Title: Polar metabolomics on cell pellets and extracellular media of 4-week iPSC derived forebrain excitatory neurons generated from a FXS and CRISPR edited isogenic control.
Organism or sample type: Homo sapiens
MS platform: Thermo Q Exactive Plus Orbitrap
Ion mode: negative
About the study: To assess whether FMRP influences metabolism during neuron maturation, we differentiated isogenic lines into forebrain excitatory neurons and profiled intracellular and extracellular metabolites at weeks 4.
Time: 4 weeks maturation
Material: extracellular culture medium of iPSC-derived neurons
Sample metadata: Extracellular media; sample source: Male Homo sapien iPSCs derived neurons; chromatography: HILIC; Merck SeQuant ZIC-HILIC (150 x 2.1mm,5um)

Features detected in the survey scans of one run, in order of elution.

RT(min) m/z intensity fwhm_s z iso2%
10.76 122.054 9.4e4 22 - -
10.76 273.111 9.3e4 7 - -
10.76 283.095 8.0e4 9 - -
10.76 121.003 7.9e4 10 - -
10.76 235.083 7.7e4 4 - -
10.76 224.058 7.7e4 4 - -
10.76 285.111 7.3e4 13 - -
10.76 93.000 7.1e4 12 - -
10.76 136.039 6.2e4 35 - -
10.76 256.095 5.9e4 12 - -
10.76 229.109 5.9e4 4 - -
10.76 243.064 5.9e4 4 - -
10.76 229.092 5.8e4 4 - -
10.76 260.079 5.7e4 7 - -
10.76 248.079 5.7e4 10 - -
10.76 236.094 5.3e4 12 1 -
10.76 286.106 5.2e4 4 - -
10.79 218.905 2.3e5 13 - -
10.79 196.931 2.3e5 10 - -
10.79 79.956 1.5e5 13 - -
10.79 236.884 1.4e5 10 - -
10.79 254.894 1.2e5 7 - -
10.79 238.879 6.7e4 15 - -
10.79 434.826 5.3e4 10 - -
10.79 308.048 5.3e4 14 - -
10.79 314.865 2.5e5 9 1 23
10.81 96.962 3.5e5 7 - -
10.81 117.020 3.0e5 4 - -
10.81 238.892 1.5e5 16 - -
10.81 96.928 1.3e5 10 - -
10.81 175.936 1.1e5 13 - -
10.81 138.019 5.8e4 7 - -
10.81 450.790 5.7e4 10 - -
10.81 151.039 5.5e4 20 - -
10.84 136.939 1.6e5 17 - -
10.84 181.051 1.1e5 23 - -
10.84 125.071 9.4e4 30 - -
10.84 144.066 8.7e4 312 - -
10.84 107.060 8.5e4 26 - -
10.84 224.058 7.1e4 4 - -
10.84 576.759 6.6e4 10 - -
10.84 226.085 6.2e4 12 - -
10.87 358.841 7.5e4 15 - -
10.89 252.915 3.8e5 7 - -
10.89 117.020 3.0e5 6 - -
10.89 129.018 2.4e5 13 - -
10.89 294.994 1.9e5 7 - -
10.89 270.926 1.6e5 4 - -
10.89 348.903 1.2e5 4 - -
10.89 216.918 1.0e5 12 - -
10.89 238.901 7.0e4 10 - -
10.89 336.869 5.4e4 7 - -
10.91 173.008 3.2e5 12 - -
10.91 94.003 2.8e5 20 - -
10.91 158.934 2.1e5 13 - -
10.91 255.100 1.9e5 7 - -
10.91 372.971 1.8e5 4 - -
10.91 137.071 8.9e4 38 - -
10.91 260.874 8.2e4 9 - -
10.91 110.071 8.0e4 46 - -
10.91 206.068 7.5e4 19 - -
10.91 168.077 7.2e4 25 - -
10.91 99.055 6.7e4 9 - -
10.91 127.014 6.6e4 9 - -
10.91 72.992 6.6e4 54 - -
10.91 174.030 6.3e4 12 - -
10.91 293.998 6.2e4 7 - -
10.91 221.068 6.2e4 14 - -
10.91 371.975 6.0e4 4 - -
10.91 85.039 6.0e4 6 - -
10.91 190.081 5.9e4 7 - -
10.91 163.070 5.8e4 9 - -
10.91 250.085 5.6e4 7 - -
10.91 135.970 5.5e4 17 - -
10.91 124.014 5.5e4 9 - -
10.91 129.030 5.4e4 12 - -
10.91 135.011 5.3e4 10 - -
10.91 311.169 2.7e5 93 - -
10.91 325.185 2.5e5 99 1 -
10.91 297.153 9.4e4 95 - -
10.93 170.996 1.7e5 84 - -
10.93 265.148 1.4e5 32 1 -
10.93 339.200 1.2e5 33 1 -
10.93 224.906 7.7e4 10 - -
10.96 208.934 1.0e5 39 - -
10.96 138.019 8.3e4 10 - -
10.96 227.094 7.0e4 7 - -
10.96 256.121 6.7e4 4 - -
10.96 224.058 6.6e4 3 - -
10.96 140.071 6.5e4 16 - -
10.96 272.116 5.9e4 4 - -
10.96 115.003 5.7e4 6 - -
10.96 198.042 5.6e4 9 - -
10.96 227.057 5.5e4 4 - -
10.96 145.040 5.5e4 7 - -
10.98 74.992 1.7e5 19 - -
10.98 193.035 1.7e5 47 - -
10.98 313.932 6.2e4 38 - -
10.98 312.173 5.8e4 83 - -
11.03 119.035 6.2e4 7 - -
11.05 239.140 1.0e5 207 - -
11.05 175.024 1.0e5 22 - -
11.05 235.954 7.8e4 6 - -
11.05 126.904 6.3e4 9 - -
11.05 185.111 5.3e4 15 - -
11.08 185.027 6.5e4 7 - -
11.10 174.946 6.8e4 57 - -
11.10 167.045 5.5e4 6 - -
11.10 170.072 5.2e4 25 - -
11.13 117.020 2.2e5 16 - -
11.13 119.035 7.5e4 10 - -
11.13 160.070 7.1e4 26 - -
11.13 109.003 6.3e4 7 - -
11.15 163.051 1.0e5 7 - -
11.15 164.065 8.2e4 9 - -
11.15 182.057 8.0e4 9 - -
11.15 188.082 7.7e4 7 - -
11.15 96.044 7.5e4 113 - -
11.15 214.110 7.0e4 7 - -
11.15 141.020 6.4e4 6 - -
11.15 131.061 6.0e4 10 - -
11.15 217.084 6.0e4 12 - -
11.15 135.038 6.0e4 19 - -
11.15 265.085 5.4e4 4 - -
11.15 187.081 5.2e4 12 - -
11.15 127.014 5.2e4 19 - -
11.18 224.916 8.5e4 88 - -
11.18 155.946 6.2e4 26 - -
11.20 90.026 6.3e4 32 - -
11.20 131.070 6.2e4 41 - -
11.22 151.039 6.0e4 26 - -
11.22 82.945 5.7e4 20 - -
11.22 162.055 5.3e4 9 - -
11.25 232.925 2.3e5 157 - -
11.25 263.125 1.3e5 35 - -
11.25 136.949 6.7e4 52 - -
11.25 188.939 5.2e4 15 - -
11.30 155.065 6.6e4 41 - -
11.30 181.051 6.4e4 15 - -
11.32 106.048 7.2e4 33 - -
11.32 146.046 6.8e4 20 - -
11.32 139.014 6.2e4 20 - -
11.32 136.014 6.2e4 16 - -
11.32 168.041 6.0e4 6 - -
11.32 194.057 5.9e4 17 - -
11.35 138.019 6.4e4 32 - -
11.35 119.043 6.1e4 15 - -
11.35 77.968 5.8e4 13 - -
11.42 117.020 2.5e5 38 - -
11.42 132.039 1.0e5 16 - -
11.42 109.003 7.7e4 9 - -
11.42 168.041 7.6e4 41 - -
11.42 136.039 7.5e4 125 - -
11.42 119.034 7.4e4 12 - -
11.42 149.082 7.4e4 20 - -
11.42 188.082 6.6e4 16 - -
11.42 164.065 5.9e4 13 - -
11.42 180.041 5.8e4 26 - -
11.42 221.068 5.4e4 7 - -
11.44 135.038 6.1e4 13 - -
11.44 82.945 5.7e4 13 - -
11.47 125.023 7.4e4 208 - -
11.47 185.111 5.6e4 47 - -
11.52 109.076 6.4e4 25 - -
11.54 141.091 5.8e4 39 - -
11.56 74.992 2.0e5 33 - -
11.56 198.954 6.0e4 48 - -
11.56 172.070 5.6e4 10 - -
11.59 188.082 5.2e4 6 - -
11.61 155.946 6.4e4 26 - -
11.66 137.071 7.4e4 42 - -
11.66 199.098 5.5e4 32 - -
11.68 156.894 6.2e4 29 - -
11.71 74.992 1.9e5 28 - -
11.71 143.035 9.4e4 9 - -
11.71 315.849 8.9e4 25 - -
11.71 76.003 8.5e4 15 - -
11.71 109.003 6.6e4 10 - -
11.71 121.003 6.2e4 9 - -
11.71 108.032 5.7e4 17 - -
11.71 123.038 5.4e4 6 - -
11.71 92.013 5.2e4 16 - -
11.73 242.873 2.6e5 26 - -
11.73 236.870 2.6e5 23 - -
11.73 318.849 1.2e5 25 - -
11.73 312.850 8.5e4 21 - -
11.73 129.018 8.3e4 36 - -
11.73 164.065 7.2e4 38 - -
11.76 239.871 2.6e5 27 - -
11.76 162.893 1.2e5 20 - -
11.76 316.848 9.0e4 26 - -
11.76 159.893 7.9e4 22 - -
11.76 238.073 5.7e4 12 - -
11.76 254.105 5.5e4 22 - -
11.76 188.046 5.5e4 22 - -
11.78 317.849 6.3e4 25 - -
11.78 158.060 6.1e4 19 - -
11.81 160.892 7.6e4 26 - -
11.81 131.043 7.2e4 15 - -
11.81 121.059 5.7e4 12 - -
11.81 181.051 5.5e4 13 - -
11.81 320.851 5.3e4 16 - -
11.85 314.848 5.5e4 23 - -
11.88 244.084 1.0e5 24 - -
11.88 158.943 1.0e5 93 - -
11.88 220.084 1.0e5 13 - -
11.88 267.100 1.0e5 13 - -
11.88 224.094 8.5e4 31 - -
11.88 132.039 8.3e4 33 - -
11.88 217.084 7.9e4 13 - -
11.88 182.056 7.9e4 31 - -
11.88 215.068 7.6e4 33 - -
11.88 107.060 7.5e4 25 - -
11.88 271.096 7.2e4 7 - -
11.88 227.105 7.1e4 4 - -
11.88 146.046 7.0e4 35 - -
11.88 174.041 7.0e4 23 - -
11.88 152.082 6.9e4 49 - -
11.88 192.089 6.9e4 15 - -
11.88 180.041 6.6e4 12 - -
11.88 186.067 6.5e4 32 - -
11.88 216.052 6.4e4 6 - -
11.88 119.035 6.3e4 13 - -
11.88 164.057 6.2e4 15 - -
11.88 256.084 6.2e4 11 - -
11.88 123.038 6.2e4 26 - -
11.88 139.014 6.1e4 16 - -
11.88 156.041 6.1e4 10 - -
11.88 242.068 6.1e4 10 - -
11.88 229.073 6.0e4 20 - -
11.88 257.080 5.9e4 9 - -
11.88 151.039 5.8e4 17 - -
11.88 226.110 5.6e4 17 - -
11.88 119.043 5.6e4 36 - -
11.88 135.038 5.6e4 22 - -
11.88 145.040 5.6e4 19 - -
11.88 139.975 5.5e4 47 - -
11.88 170.072 5.5e4 12 - -
11.88 123.067 5.5e4 9 - -
11.88 204.078 5.4e4 7 - -
11.88 294.112 5.2e4 15 - -
11.90 104.024 1.4e5 22 - -
11.90 79.029 1.3e5 39 - -
11.90 76.003 1.2e5 17 - -
11.90 115.014 1.1e5 19 - -
11.90 118.004 1.1e5 33 - -
11.90 143.035 1.0e5 28 - -
11.90 84.019 9.0e4 19 - -
11.90 84.027 8.3e4 41 - -
11.90 172.070 7.7e4 26 - -
11.90 109.003 7.7e4 12 - -
11.90 188.082 6.6e4 19 - -
11.90 124.014 6.5e4 7 - -
11.90 163.051 6.5e4 48 - -
11.90 108.032 6.3e4 16 - -
11.90 149.082 5.9e4 25 - -
11.90 215.057 5.7e4 36 - -
11.90 127.014 5.5e4 19 - -
11.93 94.003 2.2e5 17 - -
11.93 126.030 9.3e4 68 - -
11.93 194.057 6.4e4 16 - -
11.93 76.987 6.4e4 13 - -
11.93 222.078 5.3e4 28 - -
11.95 97.028 5.6e4 201 - -
12.00 188.939 7.4e4 73 - -
12.00 131.043 5.2e4 13 - -
12.02 117.020 1.5e5 16 - -
12.02 107.037 1.1e5 6 - -
12.02 170.072 5.7e4 6 - -
12.02 158.060 5.6e4 12 - -
12.07 194.939 6.8e4 111 - -
12.07 167.045 5.9e4 12 - -
12.12 153.066 1.2e5 33 - -
12.15 174.041 6.9e4 15 - -
12.15 182.056 6.0e4 10 - -
12.15 197.083 6.0e4 9 - -
12.15 178.073 6.0e4 12 - -
12.15 185.111 5.8e4 25 - -
12.15 108.032 5.7e4 6 - -
12.15 126.904 5.3e4 33 - -
12.17 176.941 7.1e4 90 - -
12.22 74.992 2.0e5 10 - -
12.22 198.954 6.7e4 135 - -
12.22 268.925 6.3e4 54 - -
12.22 94.037 5.2e4 9 - -
12.24 246.930 1.0e5 53 - -
12.27 244.906 6.8e4 86 - -
12.29 204.913 7.1e4 25 - -
12.29 118.950 6.6e4 22 - -
12.29 149.082 5.6e4 23 - -
12.32 139.975 5.2e4 16 - -
12.39 255.100 8.9e4 3 - -
12.39 156.066 7.3e4 312 - -
12.39 212.057 5.5e4 15 - -
12.39 218.104 5.4e4 10 - -
12.41 74.992 1.8e5 25 - -
12.41 209.009 1.4e5 16 - -
12.41 165.019 1.0e5 23 - -
12.46 182.047 6.4e4 13 - -
12.46 123.030 5.4e4 15 - -
12.48 188.094 6.3e4 16 - -
12.48 126.030 6.0e4 22 - -
12.48 148.062 5.7e4 12 - -
12.48 110.071 5.4e4 19 - -
12.48 165.066 5.3e4 13 - -
12.53 203.088 1.8e5 23 - -
12.53 283.074 5.9e4 26 - -
12.56 319.064 3.4e5 15 - -
12.56 169.097 2.1e5 323 - -
12.56 230.076 7.3e4 25 - -
12.56 151.117 6.3e4 17 - -
12.56 219.066 6.0e4 20 - -
12.56 192.911 5.8e4 29 - -
12.56 287.039 5.3e4 20 - -
12.58 185.090 2.7e5 23 - -
12.58 243.081 1.3e5 20 - -
12.58 117.928 1.3e5 103 - -
12.58 265.057 1.2e5 19 - -
12.58 291.056 1.0e5 20 - -
12.58 349.046 5.2e4 25 - -
12.58 126.904 5.2e4 35 - -
12.61 272.884 1.3e5 22 - -
12.63 114.933 6.3e4 62 - -
12.63 119.034 5.6e4 51 - -
12.63 145.086 5.4e4 32 - -
12.65 195.905 1.6e5 42 - -
12.68 174.954 1.4e5 245 - -
12.70 164.115 8.3e4 384 - -
12.73 173.957 2.2e5 274 1 -
12.73 155.946 6.6e4 83 - -
12.78 74.992 1.8e5 10 - -
12.78 208.098 5.8e4 160 - -
12.78 143.035 5.4e4 13 - -
12.85 109.003 5.5e4 7 - -
12.92 109.076 5.3e4 80 - -
12.97 122.071 6.2e4 45 - -
12.99 93.008 3.9e5 19 - -
12.99 216.089 2.2e5 20 - -
12.99 117.019 1.9e5 10 - -
12.99 94.003 1.9e5 17 - -
12.99 210.078 1.8e5 42 - -
12.99 188.057 1.7e5 13 - -
12.99 147.030 1.4e5 20 - -
12.99 132.019 1.2e5 20 - -
12.99 135.019 1.1e5 22 - -
12.99 115.014 1.1e5 12 - -
12.99 172.051 1.1e5 20 - -
12.99 76.003 1.1e5 22 - -
12.99 176.046 1.0e5 41 - -
12.99 232.084 1.0e5 7 - -
12.99 104.024 9.9e4 20 - -
12.99 242.105 9.3e4 6 - -
12.99 240.089 9.0e4 7 - -
12.99 126.030 8.7e4 13 - -
12.99 229.084 8.7e4 10 - -
12.99 207.088 8.6e4 13 - -
12.99 246.100 8.3e4 4 - -
12.99 115.029 8.0e4 28 - -
12.99 143.035 7.9e4 10 - -
12.99 218.068 7.7e4 22 - -
12.99 182.047 7.7e4 9 - -
12.99 170.046 7.6e4 19 - -
12.99 148.062 7.2e4 49 - -
12.99 218.104 6.9e4 19 - -
12.99 271.096 6.8e4 3 - -
12.99 188.094 6.7e4 42 - -
12.99 224.094 6.4e4 10 - -
12.99 220.084 6.3e4 13 - -
12.99 164.065 6.2e4 17 - -
12.99 223.074 6.2e4 6 - -
12.99 180.041 6.2e4 6 - -
12.99 168.041 6.2e4 12 - -
12.99 149.054 6.1e4 23 - -
12.99 165.066 5.8e4 10 - -
12.99 227.069 5.8e4 7 - -
12.99 178.073 5.7e4 10 - -
12.99 251.105 5.7e4 12 - -
12.99 137.054 5.6e4 16 - -
12.99 146.046 5.5e4 10 - -
12.99 168.077 5.2e4 13 - -
13.02 135.030 1.5e5 19 - -
13.02 190.062 8.9e4 20 - -
13.02 107.037 8.8e4 28 - -
13.02 155.035 8.0e4 41 - -
13.02 90.026 7.5e4 272 - -
13.02 341.192 7.4e4 19 1 -
13.02 215.093 6.6e4 47 - -
13.02 84.019 6.6e4 44 - -
13.02 126.019 6.3e4 23 - -
13.02 219.089 6.3e4 22 - -
13.02 201.089 5.7e4 7 - -
13.04 164.046 2.6e5 39 - -
13.04 184.062 2.0e5 20 - -
13.04 114.019 1.8e5 33 - -
13.04 117.020 1.7e5 4 - -
13.04 255.100 1.0e5 6 - -
13.04 226.073 1.0e5 7 - -
13.04 241.084 9.7e4 26 - -
13.04 199.073 8.4e4 19 - -
13.04 118.004 8.0e4 17 - -
